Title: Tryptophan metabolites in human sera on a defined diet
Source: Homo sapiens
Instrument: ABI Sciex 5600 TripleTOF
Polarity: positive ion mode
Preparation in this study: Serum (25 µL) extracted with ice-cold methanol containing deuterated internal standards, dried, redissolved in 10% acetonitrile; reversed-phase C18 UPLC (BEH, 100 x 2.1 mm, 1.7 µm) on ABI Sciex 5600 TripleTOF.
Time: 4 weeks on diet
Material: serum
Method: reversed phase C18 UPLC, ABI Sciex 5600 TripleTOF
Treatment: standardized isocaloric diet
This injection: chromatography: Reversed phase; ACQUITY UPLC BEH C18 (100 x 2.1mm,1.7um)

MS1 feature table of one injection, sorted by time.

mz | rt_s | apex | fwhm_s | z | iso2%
407.797 | 1037 | 1.0e2 | 21 | - | -
408.798 | 1037 | 8.5e1 | 14 | - | -
54.036 | 1037 | 7.6e1 | 11 | - | -
278.253 | 1040 | 6.1e1 | 28 | - | -
153.141 | 1042 | 8.6e1 | 21 | - | -
111.126 | 1042 | 6.3e1 | 25 | - | -
226.240 | 1044 | 3.1e2 | 14 | - | -
151.164 | 1047 | 1.4e2 | 18 | - | -
111.090 | 1047 | 5.6e1 | 14 | - | -
240.258 | 1049 | 6.2e2 | 14 | - | -
135.130 | 1049 | 6.1e2 | 9 | - | -
212.222 | 1049 | 5.5e2 | 12 | - | -
163.163 | 1049 | 5.0e2 | 16 | - | -
142.134 | 1049 | 4.5e2 | 9 | - | -
198.205 | 1049 | 4.3e2 | 12 | - | -
156.153 | 1049 | 4.2e2 | 14 | - | -
177.180 | 1049 | 3.9e2 | 14 | - | -
149.146 | 1049 | 3.6e2 | 14 | - | -
165.181 | 1049 | 3.4e2 | 9 | - | -
184.188 | 1049 | 3.0e2 | 12 | - | -
123.126 | 1049 | 2.7e2 | 14 | - | -
137.144 | 1049 | 2.6e2 | 16 | - | -
286.254 | 1049 | 2.5e2 | 21 | - | -
121.111 | 1049 | 2.4e2 | 14 | - | -
109.110 | 1049 | 2.3e2 | 14 | - | -
97.109 | 1049 | 2.3e2 | 12 | - | -
139.123 | 1049 | 1.0e2 | 37 | - | -
350.299 | 1049 | 9.6e1 | 23 | - | -
125.144 | 1049 | 8.1e1 | 14 | - | -
489.417 | 1051 | 2.8e2 | 16 | - | -
95.093 | 1051 | 2.0e2 | 16 | - | -
467.426 | 1051 | 2.0e2 | 11 | - | -
238.249 | 1053 | 4.2e2 | 11 | - | -
313.181 | 1053 | 3.0e2 | 18 | - | -
167.160 | 1053 | 1.6e2 | 16 | - | -
81.076 | 1053 | 1.2e2 | 14 | - | -
199.189 | 1053 | 6.9e1 | 11 | - | -
416.328 | 1056 | 7.8e1 | 11 | - | -
220.136 | 1056 | 7.2e1 | 25 | - | -
235.194 | 1056 | 7.0e1 | 18 | - | -
261.175 | 1058 | 2.3e2 | 23 | - | -
410.812 | 1058 | 1.2e2 | 14 | - | -
371.862 | 1058 | 1.1e2 | 30 | - | -
383.339 | 1058 | 1.0e2 | 9 | - | -
280.294 | 1058 | 8.9e1 | 21 | - | -
275.193 | 1058 | 7.4e1 | 14 | - | -
186.076 | 1060 | 2.2e2 | 16 | - | -
412.826 | 1060 | 1.8e2 | 28 | - | -
391.823 | 1060 | 1.4e2 | 14 | - | -
356.837 | 1060 | 1.1e2 | 21 | - | -
363.346 | 1060 | 1.0e2 | 9 | - | -
354.340 | 1060 | 8.9e1 | 11 | - | -
125.105 | 1060 | 8.4e1 | 30 | - | -
350.336 | 1060 | 7.6e1 | 16 | - | -
370.856 | 1060 | 6.7e1 | 14 | - | -
313.309 | 1063 | 5.1e2 | 9 | - | -
92.044 | 1063 | 5.9e1 | 16 | - | -
227.223 | 1063 | 3.8e1 | 9 | - | -
331.322 | 1065 | 2.3e2 | 14 | - | -
408.298 | 1065 | 6.8e1 | 25 | - | -
90.513 | 1065 | 3.8e1 | 16 | - | -
406.385 | 1067 | 6.4e1 | 28 | - | -
447.398 | 1070 | 3.0e2 | 18 | - | -
441.350 | 1070 | 3.0e2 | 16 | - | -
212.222 | 1070 | 2.7e2 | 16 | - | -
372.359 | 1070 | 2.6e2 | 23 | - | -
378.369 | 1070 | 2.2e2 | 11 | - | -
435.399 | 1070 | 2.0e2 | 21 | - | -
149.146 | 1070 | 1.6e2 | 16 | - | -
449.416 | 1070 | 1.5e2 | 14 | - | -
177.181 | 1070 | 1.4e2 | 16 | - | -
400.315 | 1070 | 1.4e2 | 25 | - | -
408.797 | 1070 | 1.4e2 | 39 | - | -
191.196 | 1070 | 1.3e2 | 16 | - | -
167.051 | 1070 | 1.1e2 | 18 | - | -
262.182 | 1070 | 1.0e2 | 18 | - | -
142.136 | 1070 | 1.0e2 | 14 | - | -
355.323 | 1070 | 8.9e1 | 9 | - | -
111.126 | 1070 | 7.5e1 | 18 | - | -
160.632 | 1072 | 3.7e2 | 18 | - | -
376.364 | 1072 | 2.2e2 | 21 | - | -
170.170 | 1072 | 1.8e2 | 14 | - | -
354.379 | 1072 | 1.7e2 | 21 | - | -
301.286 | 1072 | 1.3e2 | 16 | - | -
128.118 | 1072 | 6.8e1 | 16 | - | -
284.656 | 1072 | 6.2e1 | 11 | - | -
353.340 | 1074 | 3.9e2 | 53 | 2 | -
198.206 | 1074 | 3.4e2 | 11 | - | -
339.207 | 1074 | 3.2e2 | 14 | - | -
366.276 | 1074 | 3.1e2 | 14 | - | -
390.820 | 1074 | 3.1e2 | 28 | - | -
357.341 | 1074 | 2.8e2 | 14 | - | -
240.258 | 1074 | 2.4e2 | 11 | - | -
397.880 | 1074 | 2.3e2 | 14 | - | -
415.324 | 1074 | 2.3e2 | 21 | - | -
400.319 | 1074 | 2.2e2 | 57 | - | -
393.341 | 1074 | 2.1e2 | 25 | - | -
226.239 | 1074 | 2.1e2 | 16 | - | -
491.429 | 1074 | 2.1e2 | 25 | - | -
341.131 | 1074 | 1.9e2 | 21 | - | -
342.822 | 1074 | 1.6e2 | 16 | - | -
156.153 | 1074 | 1.5e2 | 16 | - | -
184.188 | 1074 | 1.5e2 | 14 | - | -
123.127 | 1074 | 1.4e2 | 14 | - | -
165.179 | 1074 | 1.2e2 | 21 | - | -
285.195 | 1074 | 1.2e2 | 16 | - | -
283.206 | 1074 | 8.7e1 | 28 | - | -
371.805 | 1074 | 7.5e1 | 14 | - | -
153.141 | 1074 | 7.2e1 | 18 | - | -
151.160 | 1074 | 7.2e1 | 21 | - | -
296.292 | 1076 | 6.7e1 | 18 | - | -
194.136 | 1076 | 3.4e1 | 21 | - | -
264.297 | 1079 | 6.6e2 | 9 | - | -
319.232 | 1079 | 3.4e2 | 18 | - | -
163.164 | 1079 | 2.7e2 | 18 | - | -
221.176 | 1079 | 2.5e2 | 11 | - | -
135.128 | 1079 | 2.0e2 | 18 | - | -
413.369 | 1079 | 1.9e2 | 16 | - | -
322.301 | 1079 | 1.7e2 | 11 | - | -
381.300 | 1079 | 1.2e2 | 18 | - | -
207.159 | 1079 | 9.0e1 | 21 | - | -
153.106 | 1079 | 6.5e1 | 28 | - | -
140.000 | 1079 | 4.9e1 | 23 | - | -
67.033 | 1081 | 4.6e2 | 21 | - | -
52.021 | 1081 | 3.0e2 | 44 | - | -
55.045 | 1081 | 2.8e2 | 21 | - | -
288.273 | 1081 | 2.0e2 | 11 | - | -
359.337 | 1081 | 5.3e1 | 16 | - | -
177.145 | 1086 | 4.9e2 | 9 | - | -
411.821 | 1086 | 6.7e1 | 23 | - | -
301.174 | 1086 | 6.0e1 | 34 | - | -
121.075 | 1086 | 5.7e1 | 11 | - | -
214.203 | 1086 | 5.7e1 | 11 | - | -
67.045 | 1086 | 4.4e1 | 28 | - | -
84.051 | 1086 | 4.2e1 | 18 | - | -
299.293 | 1086 | 3.7e1 | 18 | - | -
382.417 | 1086 | 3.3e1 | 14 | - | -
338.381 | 1088 | 6.0e2 | 32 | 1 | -
465.410 | 1088 | 2.1e2 | 18 | - | -
448.400 | 1088 | 1.5e2 | 11 | - | -
473.419 | 1088 | 1.4e2 | 11 | - | -
496.481 | 1088 | 1.1e2 | 21 | - | -
372.365 | 1088 | 9.0e1 | 14 | - | -
380.796 | 1088 | 7.4e1 | 14 | - | -
429.309 | 1088 | 5.8e1 | 7 | - | -
407.797 | 1090 | 1.2e2 | 21 | - | -
313.178 | 1090 | 8.2e1 | 11 | - | -
419.365 | 1090 | 7.8e1 | 25 | - | -
453.412 | 1090 | 7.5e1 | 16 | - | -
303.252 | 1090 | 6.1e1 | 23 | - | -
223.191 | 1090 | 5.7e1 | 37 | - | -
92.044 | 1090 | 5.2e1 | 53 | - | -
143.971 | 1090 | 5.0e1 | 44 | - | -
109.092 | 1090 | 3.0e1 | 18 | - | -
113.044 | 1090 | 2.7e1 | 18 | - | -
457.406 | 1093 | 2.1e2 | 16 | - | -
487.417 | 1093 | 9.3e1 | 28 | - | -
308.329 | 1095 | 3.8e2 | 11 | - | -
400.813 | 1095 | 1.3e2 | 53 | 2 | -
383.835 | 1095 | 7.4e1 | 23 | - | -
239.115 | 1095 | 6.0e1 | 51 | - | -
187.080 | 1095 | 5.7e1 | 25 | - | -
367.339 | 1097 | 5.7e1 | 21 | - | -
226.203 | 1097 | 5.2e1 | 21 | - | -
371.309 | 1099 | 6.5e2 | 51 | 1 | -
264.298 | 1099 | 4.4e2 | 12 | 1 | -
344.827 | 1099 | 3.5e2 | 14 | - | -
352.333 | 1099 | 2.3e2 | 39 | 2 | -
447.391 | 1099 | 1.5e2 | 30 | - | -
256.290 | 1099 | 1.4e2 | 28 | - | -
322.301 | 1099 | 1.2e2 | 18 | - | -
308.283 | 1099 | 9.1e1 | 44 | - | -
384.338 | 1099 | 8.0e1 | 14 | - | -
273.199 | 1099 | 6.6e1 | 34 | - | -
237.135 | 1099 | 4.3e1 | 32 | - | -
179.125 | 1099 | 3.6e1 | 18 | - | -
88.118 | 1099 | 3.2e1 | 23 | - | -
102.137 | 1099 | 2.7e1 | 11 | - | -
203.198 | 1099 | 2.5e1 | 21 | - | -
342.242 | 1102 | 2.3e2 | 34 | - | -
465.401 | 1102 | 1.4e2 | 41 | - | -
315.292 | 1102 | 1.1e2 | 46 | - | -
278.252 | 1102 | 7.0e1 | 34 | - | -
297.273 | 1102 | 5.8e1 | 14 | - | -
280.196 | 1102 | 5.6e1 | 18 | - | -
433.382 | 1102 | 4.5e1 | 18 | - | -
405.342 | 1102 | 4.1e1 | 25 | - | -
443.361 | 1102 | 4.1e1 | 14 | - | -
339.328 | 1104 | 4.3e2 | 11 | 1 | -
175.164 | 1104 | 1.3e2 | 11 | - | -
157.138 | 1104 | 1.2e2 | 16 | - | -
135.129 | 1104 | 1.0e2 | 16 | - | -
92.683 | 1104 | 7.7e1 | 18 | - | -
123.092 | 1104 | 5.4e1 | 28 | - | -
427.303 | 1104 | 4.5e1 | 18 | - | -
97.072 | 1104 | 2.8e1 | 18 | - | -
325.249 | 1106 | 3.9e2 | 12 | - | -
179.160 | 1106 | 2.4e2 | 11 | - | -
183.156 | 1106 | 2.1e2 | 14 | - | -
303.261 | 1106 | 2.0e2 | 16 | - | -
